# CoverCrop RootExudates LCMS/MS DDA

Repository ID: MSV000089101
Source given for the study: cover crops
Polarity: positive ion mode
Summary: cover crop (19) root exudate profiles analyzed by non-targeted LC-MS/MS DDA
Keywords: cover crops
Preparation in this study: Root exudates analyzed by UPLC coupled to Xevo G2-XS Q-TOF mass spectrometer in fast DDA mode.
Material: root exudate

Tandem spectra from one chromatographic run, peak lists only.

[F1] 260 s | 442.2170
100.1117  100; 397.0581  19;
149.0227  18; 295.1498  16;
160.9955  14; 175.1205  14;
145.0173  14; 293.0364  13;
101.1127  12; 204.9857  12

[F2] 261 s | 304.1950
216.1767  100; 149.0227  41;
204.9820  36; 162.1257  34;
286.2171  32; 222.1488  27;
259.1271  26; 214.1560  21;
121.0270  20; 178.9647  20

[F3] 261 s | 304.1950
216.1750  100; 161.1007  32;
145.1002  29; 204.9862  24;
214.1586  23; 162.1330  23;
95.0646  21; 120.0798  21;
204.1401  20; 113.0573  20

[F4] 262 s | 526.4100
381.4048  100; 413.3494  91;
187.1024  90; 448.2914  80;
358.0981  78; 447.2132  76;
508.4278  72; 353.1147  70;
282.1045  67; 509.4240  66

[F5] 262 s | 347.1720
149.0247  100; 204.9818  78;
337.0229  43; 136.0622  41;
265.9571  31; 204.1482  29;
193.9683  22; 219.1188  22;
330.2203  21; 229.1187  20

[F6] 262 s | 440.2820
358.0236  100; 357.0187  65;
227.1775  38; 116.0715  28;
248.0816  22; 359.0394  19;
241.1896  18; 359.0203  18;
149.0243  17; 352.9943  16

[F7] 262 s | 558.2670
397.2337  100; 465.1786  90;
378.2323  88; 401.7318  82;
207.0816  74; 540.3364  65;
272.0504  62; 268.1369  55;
337.1928  55; 416.6564  55

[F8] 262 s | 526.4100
265.1184  100; 509.4089  96;
509.4386  96; 207.0635  68;
100.1219  64; 177.0418  63;
194.1726  56; 413.3499  56;
389.6971  55; 210.1469  46

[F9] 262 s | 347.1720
149.0266  100; 193.9665  73;
337.0212  58; 204.9829  49;
167.0357  35; 265.1249  34;
145.0730  25; 169.0173  24;
206.1168  24; 265.9519  23

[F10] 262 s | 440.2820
358.0286  100; 227.1835  45;
227.1734  29; 352.9955  24;
261.1295  22; 440.2793  19;
357.0302  15; 213.1628  13;
149.0259  13; 196.1339  11

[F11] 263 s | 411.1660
265.1128  100; 207.0754  93;
114.0888  48; 253.1450  42;
207.0603  41; 323.1939  37;
384.2583  35; 293.1437  29;
323.1786  29; 394.2408  28

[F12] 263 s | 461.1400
229.0735  100; 357.0173  50;
179.0311  45; 193.1199  27;
444.2364  24; 357.2707  18;
149.0190  18; 136.0582  18;
207.0706  17; 269.1020  17

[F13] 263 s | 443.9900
214.1446  100; 214.1574  38;
201.1714  34; 193.0923  33;
363.0631  27; 215.1462  24;
341.1248  18; 384.2791  18;
196.1356  17; 427.1831  17

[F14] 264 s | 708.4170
385.2087  100; 386.2128  15;
288.1588  6; 498.2954  4;
595.3633  2; 633.3928  2

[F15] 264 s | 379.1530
251.1273  100; 232.1353  100;
169.0608  81; 149.0251  59;
233.1141  52; 351.1992  50;
362.1586  50; 293.2480  49;
206.1035  42; 235.1006  41

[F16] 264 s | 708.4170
385.2088  100; 386.2103  11;
498.2936  4; 633.3971  3;
211.1450  3

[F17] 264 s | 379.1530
232.1342  100; 235.1008  46;
251.1232  45; 334.1642  42;
335.1694  39; 285.1454  35;
233.1174  34; 297.1337  34;
287.1394  32; 362.1597  32

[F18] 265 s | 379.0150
70.0651  100; 232.1341  65;
361.1701  63; 111.0533  61;
252.1650  48; 310.1171  46;
115.0826  45; 112.0927  43;
176.1044  43; 248.8578  42

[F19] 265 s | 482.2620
436.2847  100; 437.2899  34;
464.2718  33; 110.0716  27;
156.0799  24; 421.2781  15;
214.0879  13; 111.0878  13;
301.2051  13; 118.0750  12

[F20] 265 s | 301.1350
220.1376  100; 121.1015  36;
135.1220  28; 79.0541  27;
261.1151  22; 255.1202  19;
153.0447  17; 131.0855  14;
168.0514  13; 107.0956  12

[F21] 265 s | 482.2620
436.2890  100; 437.2777  36;
482.2553  34; 436.2662  33;
110.0674  26; 438.2997  23;
464.2772  21; 156.0738  18;
418.2736  16; 295.0945  16

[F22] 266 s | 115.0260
89.0384  100; 65.0440  7;
90.0436  7; 74.0159  4;
75.0217  4; 75.0103  3;
113.0395  3; 60.0035  3

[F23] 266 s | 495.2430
265.1155  100; 477.2516  81;
348.2296  56; 478.2394  54;
349.2034  50; 153.0524  31;
365.2224  27; 265.1043  25;
479.2439  25; 249.1635  22

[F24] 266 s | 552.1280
358.0893  100; 133.1138  31;
244.1519  24; 214.0473  24;
389.7314  18; 504.3560  18;
495.1035  17; 311.1882  16;
207.0693  16; 188.0736  15

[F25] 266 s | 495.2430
265.1141  100; 478.2497  89;
149.0278  51; 367.2063  51;
338.2092  40; 364.1617  37;
392.4247  35; 126.1109  34;
320.1965  32; 178.0632  31

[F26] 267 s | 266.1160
184.0772  100; 106.0310  12;
185.0813  11; 166.0826  4;
249.1775  4; 115.0607  4;
248.1805  3; 131.0914  3;
97.9731  3; 123.0870  3

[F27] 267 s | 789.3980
746.5162  100; 596.8353  38;
783.3873  30; 447.7283  26;
389.1869  23; 778.4083  19;
651.3730  18; 579.2438  18;
780.0792  17; 710.3335  16

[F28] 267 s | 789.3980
789.4022  100; 746.5449  25;
746.5112  25; 780.0855  10;
784.7433  6; 754.3563  6;
501.2388  6; 593.7332  6;
620.2988  5; 185.1746  5

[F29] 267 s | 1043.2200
241.8781  100; 72.0865  83;
988.3328  73; 1003.8588  72;
1000.4684  65; 973.9868  57;
1009.2138  43; 974.5048  42;
608.2728  36; 1031.1523  36

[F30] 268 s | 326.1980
244.1022  100; 138.0573  38;
244.0916  38; 184.1327  23;
148.0804  15; 308.1538  12;
208.0753  10; 125.0641  10;
181.0933  10; 230.0227  10

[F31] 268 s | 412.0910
265.1116  100; 207.0666  89;
114.0912  29; 130.0504  23;
266.1151  15; 227.1760  13;
149.0331  12; 351.2225  11;
133.0856  11; 120.0847  11

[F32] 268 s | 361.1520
138.1013  100; 149.0284  66;
107.0993  49; 55.0596  41;
138.1107  35; 207.0778  33;
133.0647  32; 232.1505  31;
325.0793  28; 344.2355  26

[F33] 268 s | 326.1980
244.0975  100; 184.1404  25;
226.0820  18; 216.0514  12;
138.0601  12; 170.1128  11;
77.0448  10; 157.1091  10;
173.1199  9; 121.0290  8

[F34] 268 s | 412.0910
207.0686  100; 265.1098  76;
149.0265  34; 295.6981  24;
114.0983  21; 114.0915  20;
189.0556  17; 100.1123  15;
275.1554  15; 330.1568  15

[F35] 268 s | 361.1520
138.1045  100; 149.0246  36;
344.2315  34; 280.1539  31;
138.0980  26; 227.1275  20;
170.0901  20; 280.1710  19;
200.1197  18; 273.1230  17

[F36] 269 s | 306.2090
148.1139  100; 225.1609  94;
288.2336  66; 288.1988  65;
206.1587  50; 306.2055  33;
143.0835  29; 125.0755  21;
146.0951  19; 168.1058  18

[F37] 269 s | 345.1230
229.0681  100; 126.0555  14;
208.1399  14; 263.1025  11;
130.0528  10; 168.0867  10;
230.0941  9; 310.2075  9;
105.0753  8; 230.0768  8

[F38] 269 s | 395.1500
207.0659  100; 265.1078  45;
149.0231  35; 265.1455  17;
70.0711  15; 265.1191  14;
251.1775  11; 314.1078  11;
171.1138  10; 273.1039  10

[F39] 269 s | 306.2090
225.1602  100; 288.2003  43;
288.2377  35; 306.2044  32;
143.0868  32; 224.1704  22;
288.1895  18; 134.1010  17;
130.0638  17; 125.0704  17

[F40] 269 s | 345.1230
229.0685  100; 126.0558  35;
229.0816  26; 208.1380  20;
125.0611  17; 230.0782  15;
188.0724  13; 285.1099  12;
93.0783  12; 95.0840  12

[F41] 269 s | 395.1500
207.0661  100; 265.1107  93;
296.0914  26; 149.0181  22;
161.0859  20; 149.0258  19;
209.1304  19; 249.0789  18;
296.1562  16; 324.1004  16

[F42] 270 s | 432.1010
277.0699  100; 277.0601  67;
281.1093  55; 83.0532  44;
350.7043  41; 177.0971  40;
332.2376  40; 135.0903  35;
294.1201  35; 220.0259  35

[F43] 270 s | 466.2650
110.0699  100; 156.0787  89;
350.2167  34; 448.2883  33;
339.2726  23; 368.1428  20;
397.1053  19; 304.1950  18;
207.0610  18; 401.1648  18

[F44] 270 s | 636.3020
249.0979  100; 558.2692  99;
334.1728  98; 307.0387  90;
404.2053  90; 506.2625  79;
540.2501  79; 471.2747  73;
579.2120  72; 595.3810  72

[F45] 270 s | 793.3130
793.3154  100; 734.2540  28;
784.9639  11; 325.1118  7;
624.2618  6; 780.0592  5;
566.2009  5; 716.3173  4;
766.9857  4; 506.4500  4

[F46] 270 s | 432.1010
193.0482  100; 145.0671  69;
91.0565  59; 414.1862  49;
235.1688  48; 356.1272  39;
168.1465  38; 273.1578  37;
320.1690  34; 143.0846  33

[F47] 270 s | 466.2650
110.0712  100; 156.0810  65;
384.2667  57; 156.0722  51;
207.0677  47; 304.2011  45;
403.1130  42; 350.2048  41;
336.1887  40; 265.1559  37

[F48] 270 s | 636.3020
185.9704  100; 538.1110  91;
308.0297  86; 432.2088  79;
593.2949  62; 619.2999  56;
626.7884  56; 112.0850  54;
592.1991  52; 513.1705  49

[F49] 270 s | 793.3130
793.3184  100; 734.2344  18;
776.4109  6; 789.6109  6;
756.8759  5; 704.2261  5;
762.9266  4; 734.2626  4;
586.0883  3; 509.2186  3

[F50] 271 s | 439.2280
149.0224  100; 342.2261  73;
358.2202  70; 380.2262  63;
223.1363  62; 422.2083  49;
177.0974  40; 421.2138  39;
207.0626  35; 184.0761  34

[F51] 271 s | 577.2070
249.0006  100; 250.0008  6;
559.2211  6; 291.1960  3;
536.2344  3; 199.1879  3;
464.1587  3; 118.0943  3;
287.0858  2; 251.0277  2

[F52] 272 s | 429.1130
215.0522  100; 215.0880  29;
291.1261  26; 237.0788  22;
412.2862  20; 211.0771  19;
157.0535  18; 325.0811  18;
268.2254  16; 216.0606  16

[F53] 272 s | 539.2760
477.2122  100; 393.0974  97;
495.1908  96; 435.2245  76;
234.0328  65; 417.1335  63;
307.1692  61; 396.1927  59;
155.0935  58; 407.2065  56

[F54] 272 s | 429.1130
215.0525  100; 157.0531  35;
215.0904  32; 237.0740  28;
255.0930  19; 211.1463  12;
343.1747  12; 303.0824  11;
326.0951  10; 336.0972  10

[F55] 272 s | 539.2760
207.0722  100; 522.2736  89;
442.3442  79; 222.0886  61;
332.1021  58; 534.2151  51;
177.0509  50; 375.6554  50;
173.0532  49; 495.1798  48

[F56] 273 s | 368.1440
207.0649  100; 265.1032  51;
149.0247  49; 265.1145  32;
189.0590  22; 175.0399  19;
208.0651  15; 121.0297  12;
224.0663  10; 207.1188  9

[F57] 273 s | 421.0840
305.1031  100; 215.0569  30;
207.0650  21; 113.0961  17;
305.1173  17; 403.1016  15;
247.0565  15; 215.0471  15;
149.0213  13; 306.1005  11

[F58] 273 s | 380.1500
98.0729  100; 207.0706  95;
363.1747  84; 153.0773  50;
98.0793  46; 173.1109  45;
175.0654  43; 265.1149  42;
112.1121  37; 161.0627  37

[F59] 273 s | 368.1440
207.0665  100; 265.1049  57;
149.0217  31; 149.0313  28;
189.0553  17; 208.0729  15;
175.0397  14; 112.1158  14;
265.1197  13; 280.1068  8

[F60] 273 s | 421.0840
305.1019  100; 363.0720  26;
331.1221  23; 215.0522  20;
273.0927  13; 164.1204  11;
247.0621  10; 215.0601  9;
375.1065  8; 306.1029  7
